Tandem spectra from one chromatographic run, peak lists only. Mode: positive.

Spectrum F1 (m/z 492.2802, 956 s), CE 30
- +++ (> 33 %): 68.155, 77.216, 102.127, 122.309, 126.123, 155.791, 156.569, 176.516, 355.305

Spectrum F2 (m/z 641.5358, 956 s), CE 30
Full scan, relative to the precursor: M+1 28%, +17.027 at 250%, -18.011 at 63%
- +++ (> 33 %): 111.044, 438.442, 559.023, 560.596

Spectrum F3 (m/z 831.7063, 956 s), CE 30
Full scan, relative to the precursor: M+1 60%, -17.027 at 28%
- +++ (> 33 %): 184.073
- + (≤ 8 %): 89.000, 139.023, 210.441, 211.596

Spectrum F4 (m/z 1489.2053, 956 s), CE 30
- +++ (> 33 %): 184.073
- + (≤ 8 %): 302.273, 428.755, 1109.150

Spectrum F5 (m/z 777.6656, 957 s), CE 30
- +++ (> 33 %): 184.073
- ++ (8–33 %): 185.077
- + (≤ 8 %): 86.096, 146.981, 186.077

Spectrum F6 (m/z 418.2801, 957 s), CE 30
- +++ (> 33 %): 69.884, 152.547

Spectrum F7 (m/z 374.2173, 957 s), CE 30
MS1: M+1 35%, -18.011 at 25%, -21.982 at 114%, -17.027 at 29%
- +++ (> 33 %): 69.482, 70.505, 88.112, 108.526, 154.721

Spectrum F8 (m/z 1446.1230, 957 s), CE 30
- +++ (> 33 %): 151.092, 174.421, 184.074, 278.443, 818.778

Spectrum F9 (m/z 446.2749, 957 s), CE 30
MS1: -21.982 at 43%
- +++ (> 33 %): 56.338, 60.854, 62.286, 88.112, 96.542

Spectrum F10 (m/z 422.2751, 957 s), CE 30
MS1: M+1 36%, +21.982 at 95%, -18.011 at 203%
- +++ (> 33 %): 101.066, 146.977, 175.960, 179.920

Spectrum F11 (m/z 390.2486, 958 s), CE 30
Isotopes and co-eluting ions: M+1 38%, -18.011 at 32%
- +++ (> 33 %): 149.023
- ++ (8–33 %): 71.086, 119.066, 138.962, 167.033, 238.067
- + (≤ 8 %): 180.883

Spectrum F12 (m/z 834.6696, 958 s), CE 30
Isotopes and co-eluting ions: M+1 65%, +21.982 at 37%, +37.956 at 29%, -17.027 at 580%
- +++ (> 33 %): 184.073
- ++ (8–33 %): 90.948, 525.523, 546.572

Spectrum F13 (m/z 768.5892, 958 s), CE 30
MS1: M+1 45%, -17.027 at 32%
- +++ (> 33 %): 120.966, 164.009, 250.254, 353.990, 458.444, 628.551

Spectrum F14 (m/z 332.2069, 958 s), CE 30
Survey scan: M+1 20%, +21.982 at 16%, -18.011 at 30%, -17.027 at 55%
- +++ (> 33 %): 55.517, 75.349, 272.840, 311.273

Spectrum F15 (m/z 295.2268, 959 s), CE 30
- +++ (> 33 %): 61.291, 115.532, 123.081, 154.773, 164.207, 185.565

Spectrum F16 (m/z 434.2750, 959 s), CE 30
- +++ (> 33 %): 55.932, 88.112, 128.153, 316.866, 407.281

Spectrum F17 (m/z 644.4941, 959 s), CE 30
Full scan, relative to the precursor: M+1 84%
- +++ (> 33 %): 89.060, 132.002, 133.086, 157.875, 205.817

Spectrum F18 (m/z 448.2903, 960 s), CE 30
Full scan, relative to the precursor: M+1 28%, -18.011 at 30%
- +++ (> 33 %): 88.112
- ++ (8–33 %): 52.060, 298.145, 386.453

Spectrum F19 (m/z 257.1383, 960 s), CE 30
- +++ (> 33 %): 169.919

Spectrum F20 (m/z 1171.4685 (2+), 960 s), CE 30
- +++ (> 33 %): 184.073, 612.578
- ++ (8–33 %): 222.865, 282.521, 471.508, 516.639, 736.555, 795.634, 993.301, 1644.554

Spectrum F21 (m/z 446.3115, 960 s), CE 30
- +++ (> 33 %): 88.112
- ++ (8–33 %): 60.704, 79.727

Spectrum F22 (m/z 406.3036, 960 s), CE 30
- +++ (> 33 %): 68.927, 88.112, 304.940, 365.130, 397.302

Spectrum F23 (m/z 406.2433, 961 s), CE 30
- +++ (> 33 %): 93.986, 129.014, 160.936, 207.221

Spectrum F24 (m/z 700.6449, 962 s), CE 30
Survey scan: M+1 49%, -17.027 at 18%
- +++ (> 33 %): 88.867, 100.968, 517.528, 524.633

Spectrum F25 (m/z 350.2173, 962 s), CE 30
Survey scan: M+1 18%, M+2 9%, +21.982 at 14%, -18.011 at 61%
- +++ (> 33 %): 94.998, 110.019, 238.230, 273.215

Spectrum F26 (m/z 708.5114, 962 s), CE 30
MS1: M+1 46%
- +++ (> 33 %): 495.265, 551.330, 607.391, 663.455
- ++ (8–33 %): 439.204
- + (≤ 8 %): 133.083, 175.933, 400.325, 552.332, 654.070

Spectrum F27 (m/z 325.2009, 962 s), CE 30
- +++ (> 33 %): 102.815, 123.081, 150.124, 308.088

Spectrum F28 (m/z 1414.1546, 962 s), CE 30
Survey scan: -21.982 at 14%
- +++ (> 33 %): 167.778, 181.331, 313.061, 329.273, 415.280

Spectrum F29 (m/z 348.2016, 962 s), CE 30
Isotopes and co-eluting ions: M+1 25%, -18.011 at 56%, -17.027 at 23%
- +++ (> 33 %): 50.507, 68.497, 80.509, 82.776, 94.466, 96.547, 136.724, 169.086, 192.749, 334.043

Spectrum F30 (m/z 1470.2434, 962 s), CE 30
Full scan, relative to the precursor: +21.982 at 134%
- +++ (> 33 %): 184.074, 432.030, 505.755, 557.338, 945.326

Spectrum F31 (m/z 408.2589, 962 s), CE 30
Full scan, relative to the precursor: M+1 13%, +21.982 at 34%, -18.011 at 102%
- +++ (> 33 %): 69.022, 97.065, 101.088, 190.118, 243.758

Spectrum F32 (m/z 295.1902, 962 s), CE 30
- +++ (> 33 %): 54.132, 84.970, 96.822, 110.962

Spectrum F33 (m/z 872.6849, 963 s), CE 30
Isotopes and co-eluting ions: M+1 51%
- +++ (> 33 %): 184.073
- ++ (8–33 %): 99.012, 318.964

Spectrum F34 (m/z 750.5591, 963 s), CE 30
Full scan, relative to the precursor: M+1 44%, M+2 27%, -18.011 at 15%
- +++ (> 33 %): 88.112
- + (≤ 8 %): 82.210, 85.188, 190.730, 205.928

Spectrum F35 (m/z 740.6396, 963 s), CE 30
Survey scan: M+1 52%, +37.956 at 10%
- +++ (> 33 %): 120.965, 164.008, 494.700, 697.514

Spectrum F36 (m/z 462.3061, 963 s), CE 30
- +++ (> 33 %): 59.060, 84.978, 88.112, 102.127, 131.038

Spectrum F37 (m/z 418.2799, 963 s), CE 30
- +++ (> 33 %): 50.839, 52.435, 59.060, 75.280, 88.112, 207.388

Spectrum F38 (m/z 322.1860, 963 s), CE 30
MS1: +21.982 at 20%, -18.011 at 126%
- +++ (> 33 %): 79.396, 98.556, 106.909, 108.145, 245.601

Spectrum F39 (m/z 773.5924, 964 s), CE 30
- +++ (> 33 %): 184.073
- + (≤ 8 %): 86.096, 632.570

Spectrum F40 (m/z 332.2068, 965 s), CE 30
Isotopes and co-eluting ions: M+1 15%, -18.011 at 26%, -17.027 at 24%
- +++ (> 33 %): 53.326, 68.305, 79.329, 84.552, 88.112, 118.395, 168.798, 185.080

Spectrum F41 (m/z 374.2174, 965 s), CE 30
- +++ (> 33 %): 88.112
- ++ (8–33 %): 128.999, 129.886, 133.059, 279.295

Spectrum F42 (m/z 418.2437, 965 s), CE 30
- +++ (> 33 %): 59.060, 74.096, 88.112, 123.080, 278.746

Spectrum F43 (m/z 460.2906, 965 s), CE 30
- +++ (> 33 %): 88.112, 102.128, 119.085, 159.066, 383.315
- ++ (8–33 %): 59.060, 65.097, 111.080, 210.771, 308.326

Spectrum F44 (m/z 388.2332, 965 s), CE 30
- +++ (> 33 %): 88.112
- ++ (8–33 %): 51.182, 92.888, 112.364, 120.712, 144.225

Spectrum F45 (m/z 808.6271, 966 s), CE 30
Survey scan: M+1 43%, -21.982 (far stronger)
- +++ (> 33 %): 808.627
- + (≤ 8 %): 140.068, 184.073, 186.077

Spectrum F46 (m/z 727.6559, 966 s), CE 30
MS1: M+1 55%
- +++ (> 33 %): 103.498, 105.918, 142.033, 199.644, 407.983

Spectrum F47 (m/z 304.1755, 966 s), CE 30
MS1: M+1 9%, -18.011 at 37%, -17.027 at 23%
- +++ (> 33 %): 55.790, 59.688, 82.234, 97.398, 135.117, 216.567, 266.115

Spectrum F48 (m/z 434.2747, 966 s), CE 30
- +++ (> 33 %): 59.060, 69.070, 83.086, 88.112, 97.101, 111.117, 413.435

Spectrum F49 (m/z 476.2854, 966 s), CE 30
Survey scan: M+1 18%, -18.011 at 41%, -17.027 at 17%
- +++ (> 33 %): 53.091, 59.060, 88.112, 133.308, 200.590, 238.548, 463.479

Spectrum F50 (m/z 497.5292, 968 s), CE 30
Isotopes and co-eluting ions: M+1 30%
- +++ (> 33 %): 69.070, 83.086, 87.042, 97.101, 110.013, 148.941, 151.828

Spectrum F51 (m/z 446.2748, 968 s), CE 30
- +++ (> 33 %): 88.112, 364.191
- ++ (8–33 %): 54.276, 238.800

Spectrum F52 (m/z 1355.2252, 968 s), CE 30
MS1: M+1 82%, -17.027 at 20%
- +++ (> 33 %): 173.081
- ++ (8–33 %): 211.224, 296.005, 354.704, 941.395

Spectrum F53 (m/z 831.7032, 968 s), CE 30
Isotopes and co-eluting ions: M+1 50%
- +++ (> 33 %): 184.073, 250.253, 588.572
- ++ (8–33 %): 238.255, 268.264, 576.570, 606.580
- + (≤ 8 %): 120.980, 185.077, 660.396

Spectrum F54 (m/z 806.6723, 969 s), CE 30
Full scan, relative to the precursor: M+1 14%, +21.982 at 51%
- +++ (> 33 %): 184.073
- ++ (8–33 %): 185.077, 186.077
- + (≤ 8 %): 86.096, 125.000

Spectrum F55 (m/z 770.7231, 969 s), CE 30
- +++ (> 33 %): 250.253, 251.256
- ++ (8–33 %): 102.127, 238.253, 239.256, 252.260, 589.575, 590.578, 592.594, 608.586

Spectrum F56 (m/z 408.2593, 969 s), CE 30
- +++ (> 33 %): 77.949, 97.065, 106.118, 165.090, 348.183, 358.683

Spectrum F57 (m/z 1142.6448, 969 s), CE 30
- +++ (> 33 %): 119.085
- ++ (8–33 %): 120.089, 215.787, 227.036, 244.863, 696.397

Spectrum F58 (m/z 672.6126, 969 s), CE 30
- +++ (> 33 %): 83.085, 89.060, 113.060, 114.063, 133.087
- ++ (8–33 %): 83.049, 234.738, 297.356, 409.813, 437.049

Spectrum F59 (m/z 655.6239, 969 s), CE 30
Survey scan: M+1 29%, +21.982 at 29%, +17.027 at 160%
- +++ (> 33 %): 129.921, 133.054, 294.090, 312.339

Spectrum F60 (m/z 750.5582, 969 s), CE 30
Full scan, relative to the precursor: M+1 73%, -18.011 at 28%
- +++ (> 33 %): 88.112
- ++ (8–33 %): 184.073
- + (≤ 8 %): 332.732, 492.033, 512.441

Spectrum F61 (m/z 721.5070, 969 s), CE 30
- +++ (> 33 %): 85.101, 579.560, 580.567
- ++ (8–33 %): 412.142, 483.269, 484.564

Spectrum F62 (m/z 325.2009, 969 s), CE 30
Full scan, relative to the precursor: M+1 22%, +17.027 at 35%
- +++ (> 33 %): 54.441, 71.613, 102.935, 122.178, 152.493, 169.086, 200.430

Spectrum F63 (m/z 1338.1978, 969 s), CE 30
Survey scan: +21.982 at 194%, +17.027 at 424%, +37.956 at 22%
- +++ (> 33 %): 207.974, 269.863, 883.734

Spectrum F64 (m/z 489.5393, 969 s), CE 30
- +++ (> 33 %): 59.060, 137.998, 178.009, 262.749, 264.904, 348.813, 400.345

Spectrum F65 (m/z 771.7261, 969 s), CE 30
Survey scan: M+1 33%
- +++ (> 33 %): 184.073
- ++ (8–33 %): 631.566
- + (≤ 8 %): 86.096, 250.253, 251.256, 252.258

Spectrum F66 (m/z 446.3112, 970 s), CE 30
- +++ (> 33 %): 88.112, 102.065, 121.932, 392.909

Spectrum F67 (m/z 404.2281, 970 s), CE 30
- +++ (> 33 %): 75.011, 88.112, 99.044, 243.968, 268.885, 313.688

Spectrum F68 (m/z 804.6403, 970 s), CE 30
- +++ (> 33 %): 184.073
- ++ (8–33 %): 185.077
- + (≤ 8 %): 86.096, 125.000

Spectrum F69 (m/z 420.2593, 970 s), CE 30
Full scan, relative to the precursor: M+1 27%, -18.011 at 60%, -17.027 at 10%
- +++ (> 33 %): 51.107, 88.668, 99.044, 119.570, 123.645, 182.058

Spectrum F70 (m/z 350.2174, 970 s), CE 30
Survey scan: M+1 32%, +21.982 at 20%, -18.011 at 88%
- +++ (> 33 %): 64.509, 82.336, 120.961, 133.643, 150.193, 331.466

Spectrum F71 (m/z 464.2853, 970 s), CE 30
- +++ (> 33 %): 74.096, 88.062, 167.046, 267.832, 403.683

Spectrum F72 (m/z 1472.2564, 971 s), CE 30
- +++ (> 33 %): 184.073, 325.273, 615.569, 616.578
- ++ (8–33 %): 168.213, 326.278, 577.557, 823.305, 1361.369, 1456.830

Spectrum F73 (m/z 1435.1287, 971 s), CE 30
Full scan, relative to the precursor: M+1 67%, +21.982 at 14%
- +++ (> 33 %): 577.559, 578.562
- ++ (8–33 %): 184.074, 325.275, 326.279, 525.442

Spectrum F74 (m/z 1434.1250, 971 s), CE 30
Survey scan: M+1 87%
- +++ (> 33 %): 325.274, 577.554
- ++ (8–33 %): 326.276, 351.389, 351.939, 392.290, 417.665, 545.958, 581.422

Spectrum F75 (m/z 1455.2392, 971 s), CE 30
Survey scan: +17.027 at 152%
- +++ (> 33 %): 311.333, 338.258, 803.122

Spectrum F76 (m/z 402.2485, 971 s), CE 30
- +++ (> 33 %): 52.103, 88.112, 93.656, 167.240, 287.676

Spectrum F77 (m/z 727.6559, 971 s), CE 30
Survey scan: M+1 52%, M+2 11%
- +++ (> 33 %): 221.621, 311.038, 512.779, 611.856

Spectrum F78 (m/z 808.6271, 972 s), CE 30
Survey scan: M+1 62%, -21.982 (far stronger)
- +++ (> 33 %): 808.626
- + (≤ 8 %): 86.059, 182.108, 184.073, 185.076

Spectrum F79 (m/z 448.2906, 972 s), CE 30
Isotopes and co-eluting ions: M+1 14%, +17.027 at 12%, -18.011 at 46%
- +++ (> 33 %): 88.112
- ++ (8–33 %): 78.929, 199.251, 373.059

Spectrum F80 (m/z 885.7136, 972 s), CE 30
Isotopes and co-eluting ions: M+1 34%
- +++ (> 33 %): 104.059, 626.646, 725.128

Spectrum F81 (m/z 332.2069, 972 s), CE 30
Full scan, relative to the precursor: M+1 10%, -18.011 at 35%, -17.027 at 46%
- +++ (> 33 %): 60.284, 70.560, 88.112, 159.511, 175.067, 216.367, 294.226, 315.584

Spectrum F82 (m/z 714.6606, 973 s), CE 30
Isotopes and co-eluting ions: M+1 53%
- +++ (> 33 %): 113.060, 173.081, 209.168, 250.252, 251.256, 257.725, 349.324, 546.461, 573.586

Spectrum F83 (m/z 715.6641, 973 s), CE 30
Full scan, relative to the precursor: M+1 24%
- +++ (> 33 %): 325.274
- ++ (8–33 %): 392.292
- + (≤ 8 %): 81.070, 83.086, 95.085, 97.101, 121.101, 135.117, 294.315, 307.299

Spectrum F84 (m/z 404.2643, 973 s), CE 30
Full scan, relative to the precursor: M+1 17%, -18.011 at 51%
- +++ (> 33 %): 54.607, 88.112, 107.447, 153.718, 250.001

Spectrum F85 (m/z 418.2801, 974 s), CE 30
- +++ (> 33 %): 88.112, 368.887
- ++ (8–33 %): 59.060, 118.584

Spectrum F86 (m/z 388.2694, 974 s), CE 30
- +++ (> 33 %): 88.112
- ++ (8–33 %): 59.060, 95.931, 247.859

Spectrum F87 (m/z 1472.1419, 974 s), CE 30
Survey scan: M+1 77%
- +++ (> 33 %): 572.577, 590.590, 615.569, 948.897
- ++ (8–33 %): 181.144, 931.547

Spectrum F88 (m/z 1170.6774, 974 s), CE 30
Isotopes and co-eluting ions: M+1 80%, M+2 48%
- +++ (> 33 %): 133.065, 216.800, 375.156, 613.307, 816.134

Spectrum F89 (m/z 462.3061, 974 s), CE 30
- +++ (> 33 %): 88.112, 102.127
- ++ (8–33 %): 53.529, 67.348, 72.585, 104.272, 151.284, 172.543

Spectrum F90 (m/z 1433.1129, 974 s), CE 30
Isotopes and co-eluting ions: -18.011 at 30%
- +++ (> 33 %): 178.820, 198.005, 287.169, 654.462

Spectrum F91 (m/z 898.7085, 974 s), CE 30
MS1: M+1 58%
- +++ (> 33 %): 159.911, 184.074, 250.843, 406.766, 563.198, 609.460

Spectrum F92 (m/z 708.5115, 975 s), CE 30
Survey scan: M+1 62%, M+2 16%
- +++ (> 33 %): 495.265, 551.328, 607.388, 663.444

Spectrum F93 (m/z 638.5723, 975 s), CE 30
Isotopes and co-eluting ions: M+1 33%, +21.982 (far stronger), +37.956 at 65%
- +++ (> 33 %): 73.016, 88.112, 225.342, 344.405

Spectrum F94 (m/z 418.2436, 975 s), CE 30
- +++ (> 33 %): 59.060, 88.112, 90.088, 355.265
- ++ (8–33 %): 52.049, 318.260, 361.818

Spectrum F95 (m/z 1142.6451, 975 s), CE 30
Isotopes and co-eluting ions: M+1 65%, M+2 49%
- +++ (> 33 %): 187.331, 296.852, 734.921

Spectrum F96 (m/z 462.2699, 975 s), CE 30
- +++ (> 33 %): 59.060, 88.112, 102.127
- ++ (8–33 %): 226.922, 381.955, 398.772

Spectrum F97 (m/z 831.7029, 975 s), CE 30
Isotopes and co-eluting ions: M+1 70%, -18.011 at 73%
- +++ (> 33 %): 184.074, 241.095
- ++ (8–33 %): 286.178, 368.733

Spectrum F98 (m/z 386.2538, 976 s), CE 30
- +++ (> 33 %): 88.112
- ++ (8–33 %): 73.943, 79.436, 79.524, 98.179, 243.492, 335.830

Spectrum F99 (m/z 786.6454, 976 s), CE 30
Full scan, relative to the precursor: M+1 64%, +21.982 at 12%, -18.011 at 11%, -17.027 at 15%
- +++ (> 33 %): 184.073, 250.253
- ++ (8–33 %): 238.253, 268.262, 588.575, 645.572
- + (≤ 8 %): 93.114, 606.583, 641.683

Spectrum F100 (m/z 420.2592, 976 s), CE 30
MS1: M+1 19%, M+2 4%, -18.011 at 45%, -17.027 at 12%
- +++ (> 33 %): 54.553, 59.060, 72.454, 82.664, 103.218, 290.615, 303.233, 418.497

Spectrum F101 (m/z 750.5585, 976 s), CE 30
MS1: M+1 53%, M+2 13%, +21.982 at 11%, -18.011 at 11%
- +++ (> 33 %): 88.112
- + (≤ 8 %): 101.955, 226.884, 266.788

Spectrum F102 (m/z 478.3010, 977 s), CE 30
- +++ (> 33 %): 88.112
- + (≤ 8 %): 58.530, 59.060, 59.853, 70.332, 101.017, 105.492

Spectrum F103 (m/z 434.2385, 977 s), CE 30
- +++ (> 33 %): 59.060, 88.112, 231.942
- ++ (8–33 %): 107.961, 159.094, 211.021

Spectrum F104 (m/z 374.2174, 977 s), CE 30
- +++ (> 33 %): 55.914, 88.112, 183.200
- ++ (8–33 %): 113.025

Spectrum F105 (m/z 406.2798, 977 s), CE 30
- +++ (> 33 %): 60.063, 88.112, 97.065, 197.834, 202.196, 222.799

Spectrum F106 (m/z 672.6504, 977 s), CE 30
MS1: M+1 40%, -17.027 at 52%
- +++ (> 33 %): 71.086, 85.101, 89.060, 97.101, 111.117, 133.086, 177.111, 208.950, 373.705
- ++ (8–33 %): 118.158

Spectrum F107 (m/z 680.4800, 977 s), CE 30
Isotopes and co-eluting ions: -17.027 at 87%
- +++ (> 33 %): 93.004, 98.122, 204.057, 552.463, 621.379

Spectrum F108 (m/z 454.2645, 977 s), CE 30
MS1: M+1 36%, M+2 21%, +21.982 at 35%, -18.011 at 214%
- +++ (> 33 %): 57.863, 59.740, 85.552, 88.112, 99.234, 117.408, 172.992, 238.630, 276.520, 278.879

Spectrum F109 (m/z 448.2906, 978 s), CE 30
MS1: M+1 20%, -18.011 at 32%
- +++ (> 33 %): 88.112
- ++ (8–33 %): 55.753, 76.674, 102.128, 120.104

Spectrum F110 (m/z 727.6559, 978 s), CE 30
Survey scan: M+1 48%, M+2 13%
- +++ (> 33 %): 98.967, 103.249, 154.359, 167.298, 255.241, 559.185

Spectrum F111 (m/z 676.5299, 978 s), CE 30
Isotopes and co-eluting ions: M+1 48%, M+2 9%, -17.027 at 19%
- +++ (> 33 %): 106.557, 113.683, 127.386, 164.777, 183.976, 197.081
- ++ (8–33 %): 75.623

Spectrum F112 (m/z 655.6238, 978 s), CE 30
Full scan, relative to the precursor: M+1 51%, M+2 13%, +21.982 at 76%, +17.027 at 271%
- +++ (> 33 %): 102.509, 119.326, 245.138, 411.642, 638.612

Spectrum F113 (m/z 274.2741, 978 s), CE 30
- +++ (> 33 %): 274.274
- ++ (8–33 %): 105.890, 211.136, 272.308

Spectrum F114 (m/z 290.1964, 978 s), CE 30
- +++ (> 33 %): 169.086, 203.223, 244.784

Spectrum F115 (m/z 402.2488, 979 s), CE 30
- +++ (> 33 %): 85.008, 88.112, 102.128, 105.933, 175.908, 215.056

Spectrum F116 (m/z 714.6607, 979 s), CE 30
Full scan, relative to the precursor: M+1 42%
- +++ (> 33 %): 113.060, 250.253, 251.256
- ++ (8–33 %): 100.993, 192.985, 556.728, 667.277

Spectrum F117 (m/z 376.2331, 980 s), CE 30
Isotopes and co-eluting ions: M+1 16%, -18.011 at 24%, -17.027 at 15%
- +++ (> 33 %): 53.064, 59.060, 88.112, 113.060, 134.166, 169.020

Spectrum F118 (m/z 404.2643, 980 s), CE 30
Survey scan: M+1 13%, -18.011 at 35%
- +++ (> 33 %): 88.112
- ++ (8–33 %): 52.051, 54.940, 98.102, 99.044, 135.043

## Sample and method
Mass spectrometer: Thermo Orbitrap ID-X Tribrid
Method: positive mode lipidomics, C18
Run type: pooled QC
This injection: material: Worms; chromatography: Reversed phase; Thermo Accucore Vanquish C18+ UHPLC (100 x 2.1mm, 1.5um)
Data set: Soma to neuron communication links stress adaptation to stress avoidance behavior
